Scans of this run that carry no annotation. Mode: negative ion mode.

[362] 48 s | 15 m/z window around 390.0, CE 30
[61.0218,14] / [79.4401,12] / [89.5252,13] / [91.7616,29] / [93.5042,13] / [93.5107,15] / [94.8033,13] / [102.9474,14] / [115.0389,25] / [118.9651,33] / [120.9608,15] / [121.2251,14] / [146.9600,100] / [156.8443,14] / [170.9967,35] / [174.9547,68] / [196.9547,42] / [198.9918,96] / [204.3049,16] / [210.9036,18] / [266.2885,15] / [288.8895,14]

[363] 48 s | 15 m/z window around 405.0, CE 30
[53.8266,14] / [114.7913,15] / [118.0664,16] / [120.9609,16] / [130.9824,42] / [146.9597,100] / [148.9559,47] / [150.9812,17] / [158.9777,23] / [166.9220,21] / [174.9548,66] / [196.9557,18] / [211.0384,19] / [224.9488,19] / [270.9282,25] / [298.9194,30] / [319.6133,19] / [324.9633,19] / [330.8709,17] / [372.3025,18]

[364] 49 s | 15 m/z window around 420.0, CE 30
[55.2723,7] / [103.0387,8] / [107.9394,6] / [112.2728,8] / [116.8295,7] / [118.9646,12] / [130.9823,16] / [146.9600,100] / [148.9561,13] / [158.9781,8] / [164.9265,9] / [174.9553,87] / [198.9909,13] / [222.9240,9] / [228.9271,9] / [232.9970,12] / [266.9067,8] / [314.8983,13] / [330.8868,10] / [338.8893,10] / [388.8779,9] / [414.8786,15]

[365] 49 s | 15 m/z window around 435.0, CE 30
[84.9162,6] / [115.0388,6] / [118.9651,11] / [130.9823,18] / [146.9601,100] / [158.9774,10] / [164.9251,6] / [170.9962,8] / [174.6253,6] / [174.9550,100] / [198.2475,6] / [198.9921,12] / [205.0028,7] / [234.0012,5] / [252.8776,11] / [285.9162,6] / [288.9360,7] / [304.9152,15] / [330.8972,6] / [338.8628,7] / [346.8806,6] / [412.8543,6]

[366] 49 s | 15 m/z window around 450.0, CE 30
[56.0591,4] / [69.4364,5] / [76.6734,5] / [98.4325,6] / [102.9471,6] / [118.9646,14] / [146.9600,100] / [174.9552,76] / [198.9923,12] / [226.4911,6] / [236.8828,6] / [248.6942,6] / [252.8778,10] / [293.2977,5] / [304.9140,16] / [326.8474,7] / [354.8436,10] / [382.8355,11] / [393.2470,7]

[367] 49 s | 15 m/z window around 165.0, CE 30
[68.9942,5] / [77.0175,5] / [102.9873,32] / [103.9883,5] / [104.9843,5] / [121.0072,6] / [124.8841,5] / [124.9580,4] / [125.8715,3] / [126.8797,71] / [128.8767,17] / [130.9823,39] / [131.9832,9] / [132.9796,10] / [136.9311,14] / [138.9282,5] / [154.9459,5] / [157.8621,4] / [158.8453,4] / [160.8410,93] / [162.8380,100] / [164.8350,34]

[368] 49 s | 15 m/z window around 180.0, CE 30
[90.9967,65] / [92.9186,4] / [92.9922,5] / [94.9915,2] / [118.9650,39] / [128.8768,3] / [132.9881,5] / [134.9867,100] / [136.9824,8] / [138.9636,7] / [146.9600,70] / [154.9587,5] / [174.9552,5] / [178.9768,20]

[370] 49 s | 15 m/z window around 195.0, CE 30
[61.9869,11] / [87.9239,13] / [102.9474,58] / [104.9931,46] / [105.0123,11] / [106.9918,12] / [132.9880,23] / [138.9635,12] / [145.9882,15] / [146.9374,11] / [146.9846,29] / [147.9869,21] / [148.9832,100] / [149.0012,22] / [150.9144,47] / [150.9799,19] / [154.9591,34] / [160.8412,12] / [168.9250,16] / [176.9780,23] / [182.9535,25] / [194.9885,15]

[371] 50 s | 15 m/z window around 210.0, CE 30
[75.0018,22] / [94.9915,3] / [103.0387,10] / [118.9917,87] / [122.9688,5] / [125.8719,6] / [127.8688,3] / [138.9636,11] / [146.9845,7] / [154.9584,6] / [154.9707,5] / [157.8622,5] / [161.0291,3] / [162.9817,100] / [163.9848,3] / [166.9585,6] / [166.9709,4] / [180.9651,13] / [181.9653,3] / [182.9517,9] / [189.0248,6] / [206.9718,25]

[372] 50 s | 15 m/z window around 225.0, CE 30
[103.0386,3] / [115.0388,6] / [122.9687,6] / [132.9884,7] / [138.9636,60] / [139.9629,3] / [140.9593,6] / [154.9586,29] / [155.0185,3] / [156.9543,6] / [166.9587,13] / [176.9783,9] / [178.9950,3] / [180.9551,7] / [182.9537,100] / [183.0144,4] / [183.9534,6] / [184.8757,2] / [184.9492,14] / [194.9892,5] / [205.0023,3] / [210.9488,24]

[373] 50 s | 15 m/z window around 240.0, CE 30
[103.0386,20] / [115.0388,32] / [145.9883,26] / [146.9603,22] / [146.9845,50] / [148.9831,11] / [149.0007,11] / [150.9143,64] / [152.9792,15] / [168.9252,17] / [170.9965,50] / [173.0122,11] / [180.9551,22] / [180.9777,11] / [182.9670,17] / [192.9910,12] / [196.9700,18] / [198.9915,100] / [205.0028,12] / [211.0005,11] / [212.9154,18] / [232.9975,11]

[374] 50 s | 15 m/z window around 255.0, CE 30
[78.9966,43] / [80.9924,22] / [103.0387,29] / [115.0388,37] / [122.9686,34] / [122.9865,43] / [138.9635,67] / [146.9600,42] / [150.9265,24] / [154.9585,45] / [159.0232,21] / [166.9586,67] / [172.9899,28] / [174.9550,22] / [182.9536,100] / [196.9554,81] / [210.9488,89] / [214.9258,32] / [224.9496,26] / [228.9596,82] / [252.9455,60] / [255.2321,24]

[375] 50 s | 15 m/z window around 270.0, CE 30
[102.9872,6] / [104.9828,5] / [130.9824,31] / [146.9603,26] / [154.9588,10] / [158.9774,20] / [174.9547,15] / [176.9964,6] / [179.9587,26] / [180.9551,100] / [182.9532,23] / [182.9710,22] / [187.0186,7] / [196.9553,12] / [198.9662,6] / [208.9511,6] / [224.9650,6] / [225.9654,5] / [226.9607,35] / [228.9284,7] / [244.9713,17] / [268.9396,7]

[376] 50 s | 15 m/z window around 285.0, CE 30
[102.9873,11] / [106.9917,29] / [118.9648,17] / [120.9605,14] / [130.9823,54] / [146.9599,100] / [148.9556,11] / [150.9816,22] / [154.9588,19] / [156.9546,11] / [158.9774,32] / [174.9550,83] / [182.9530,13] / [212.9319,12] / [214.9261,41] / [216.9223,16] / [226.8773,14] / [228.9271,41] / [230.9230,14] / [256.9222,29] / [266.9065,10] / [284.9169,21]

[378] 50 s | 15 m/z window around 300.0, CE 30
[118.9648,18] / [130.9824,3] / [136.9315,2] / [146.9599,100] / [158.9783,2] / [174.9550,69] / [175.9588,3] / [182.9535,3] / [214.9257,41] / [216.9412,3] / [228.9050,2] / [232.9369,3] / [234.9856,4] / [244.9003,2] / [260.9324,8] / [278.9426,7]

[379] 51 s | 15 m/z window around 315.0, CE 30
[87.9240,3] / [92.9186,6] / [102.9473,24] / [115.0384,3] / [118.9647,14] / [126.8795,4] / [136.9084,5] / [138.9638,4] / [146.9375,13] / [146.9600,100] / [147.9631,3] / [174.9550,76] / [175.9588,3] / [182.9537,3] / [212.9321,4] / [215.9259,5] / [216.9240,4] / [228.9282,7] / [236.9007,4] / [240.9274,3] / [256.9219,5] / [266.9077,3]

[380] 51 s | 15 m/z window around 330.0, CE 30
[52.7572,12] / [61.8002,11] / [91.7562,19] / [91.7886,12] / [92.9185,18] / [99.3530,13] / [102.9474,34] / [118.9650,21] / [143.4810,16] / [146.9596,79] / [147.4597,13] / [150.9143,49] / [174.9547,34] / [185.4543,14] / [208.8889,14] / [224.8838,32] / [236.8821,26] / [252.8772,100] / [280.8719,17]

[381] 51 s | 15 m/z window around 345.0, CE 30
[106.9920,43] / [118.9652,33] / [130.9833,28] / [146.9602,100] / [150.9820,28] / [174.9553,57] / [180.9641,37] / [180.9776,50] / [208.9730,32] / [210.9615,64] / [214.9260,70] / [220.9285,51] / [224.8609,80] / [240.9399,36] / [256.9353,82] / [282.9385,79] / [284.9331,42] / [288.8947,87] / [310.9265,74] / [312.9249,36] / [316.8895,41] / [344.8862,40]

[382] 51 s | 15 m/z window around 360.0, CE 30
[103.0387,12] / [118.9649,16] / [130.9824,20] / [132.9807,18] / [146.9600,100] / [160.9759,13] / [164.9266,14] / [172.9756,16] / [174.9552,63] / [196.9555,43] / [214.9257,21] / [232.9980,36] / [236.9060,32] / [238.9021,11] / [242.9355,12] / [264.9040,16] / [270.9267,12] / [274.8927,22] / [298.9182,75] / [316.8882,15] / [326.9109,27] / [328.9066,16]

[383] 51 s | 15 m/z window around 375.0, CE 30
[115.0389,20] / [118.9648,30] / [146.9599,100] / [150.9151,21] / [150.9266,22] / [168.9249,22] / [168.9375,13] / [170.9959,21] / [174.9551,66] / [178.9220,18] / [180.9771,13] / [198.9917,52] / [214.9252,16] / [224.8835,13] / [232.9973,16] / [236.8820,16] / [252.8948,45] / [280.8860,31] / [298.9186,13] / [308.8838,17] / [324.8698,21] / [328.9508,23]

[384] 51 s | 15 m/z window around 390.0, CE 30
[50.0802,23] / [52.6014,23] / [61.4068,23] / [118.9644,39] / [132.9785,31] / [146.9602,100] / [155.0462,32] / [174.9551,99] / [182.8827,28] / [182.9662,42] / [196.9554,56] / [198.9922,85] / [200.3280,27] / [224.9493,32] / [235.6866,29] / [348.8246,31]

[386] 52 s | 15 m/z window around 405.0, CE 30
[54.2555,11] / [60.1986,10] / [68.4692,12] / [71.3730,12] / [71.5924,14] / [107.8872,13] / [108.4142,12] / [120.9606,21] / [146.9600,100] / [148.9560,39] / [154.1322,15] / [164.9264,17] / [174.9550,81] / [191.5783,14] / [196.9549,19] / [216.8976,14] / [270.9291,34] / [298.9198,24] / [351.8668,15]

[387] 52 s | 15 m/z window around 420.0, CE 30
[55.2281,7] / [59.6505,7] / [66.8649,6] / [72.5859,7] / [120.9612,12] / [130.9821,18] / [133.1243,8] / [146.9599,86] / [148.9559,17] / [158.9776,11] / [162.1938,8] / [174.9551,100] / [228.9269,10] / [230.9241,10] / [238.9387,9] / [256.9222,10] / [278.9155,10] / [280.8941,9] / [304.9153,20] / [358.8897,13] / [386.8800,14] / [414.8796,12]

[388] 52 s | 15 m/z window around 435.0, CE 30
[52.2405,4] / [55.2131,4] / [73.9983,4] / [80.7204,5] / [91.7620,10] / [97.4840,5] / [118.9648,5] / [122.3777,4] / [130.9828,11] / [140.0258,4] / [146.9600,100] / [158.9774,7] / [160.9310,5] / [164.9268,6] / [174.9549,99] / [176.7498,5] / [247.6061,5] / [288.9365,6] / [304.9133,16] / [310.8712,9] / [382.8592,8] / [410.8513,6]

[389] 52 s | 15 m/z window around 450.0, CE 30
[78.0274,5] / [92.9180,6] / [118.9652,9] / [122.1538,7] / [146.9599,100] / [174.9551,91] / [209.4799,6] / [213.4131,6] / [228.9402,6] / [251.5483,6] / [251.5751,6] / [252.8778,7] / [304.9147,20] / [326.8467,9] / [354.8415,12] / [356.2341,7] / [356.8473,6] / [383.0020,6] / [398.8330,10] / [416.6912,7]

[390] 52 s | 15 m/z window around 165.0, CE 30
[68.9931,4] / [77.0162,4] / [102.9873,33] / [103.9881,5] / [104.9838,7] / [121.0072,7] / [124.8834,3] / [125.8717,4] / [126.8797,53] / [128.8768,13] / [130.9823,43] / [131.9832,7] / [132.9799,10] / [136.9311,17] / [138.9276,5] / [146.9843,4] / [154.9460,5] / [157.8615,4] / [158.8455,5] / [160.8410,86] / [162.8380,100] / [164.8351,33]

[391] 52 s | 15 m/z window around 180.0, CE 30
[90.9967,63] / [92.9186,4] / [92.9922,4] / [94.9917,2] / [118.9649,50] / [132.9882,4] / [134.9867,100] / [135.9902,2] / [136.9823,7] / [138.9638,7] / [146.9600,92] / [147.9635,2] / [150.9524,3] / [154.9464,3] / [154.9586,5] / [174.9554,6] / [178.9766,19]

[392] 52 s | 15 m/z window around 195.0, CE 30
[87.9239,14] / [102.9474,62] / [104.9931,38] / [105.0123,10] / [106.9920,12] / [132.9880,21] / [138.9636,11] / [145.9884,12] / [146.9374,12] / [146.9847,30] / [147.9866,19] / [148.9832,100] / [149.0009,17] / [150.9144,53] / [150.9802,17] / [154.9589,38] / [160.8410,26] / [162.8379,25] / [168.9251,16] / [176.9779,24] / [182.9536,22] / [194.9891,14]

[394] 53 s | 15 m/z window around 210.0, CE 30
[75.0018,29] / [103.0387,5] / [118.9917,96] / [122.9687,11] / [125.8719,12] / [127.8691,6] / [138.9637,25] / [144.0075,6] / [145.9880,8] / [146.9846,13] / [154.9584,10] / [154.9709,10] / [157.8621,15] / [159.8588,7] / [160.8411,5] / [162.9817,100] / [166.9584,12] / [166.9713,7] / [180.9650,26] / [182.9520,20] / [182.9659,5] / [206.9717,23]

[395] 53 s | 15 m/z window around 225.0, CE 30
[88.9982,2] / [115.0388,2] / [122.9686,8] / [132.9883,7] / [138.9636,58] / [139.9632,3] / [140.9595,7] / [154.9586,26] / [156.9543,6] / [166.9586,13] / [176.9782,8] / [180.9554,7] / [182.9537,100] / [183.9535,6] / [184.8764,2] / [184.9491,15] / [194.9892,5] / [200.9643,2] / [202.8861,2] / [210.9489,23]

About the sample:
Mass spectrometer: Thermo Q Exactive Orbitrap
Preparation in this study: His6-tagged bait purified on Ni-NTA magnetic beads, size-exclusion cleanup, ligands released in 80% methanol; C18 reversed-phase LC, Q Exactive Orbitrap, positive and negative full MS 50-1000 m/z at 70,000 resolution.
Run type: standard
Method: negative ion mode, C18 reversed phase
Material: small molecule standard mixes
Run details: sample source: standards (STD); chromatography: Reversed phase; Thermo Hypersil GOLD aQ C18 (100 x 2.1mm,1.9um)
Study: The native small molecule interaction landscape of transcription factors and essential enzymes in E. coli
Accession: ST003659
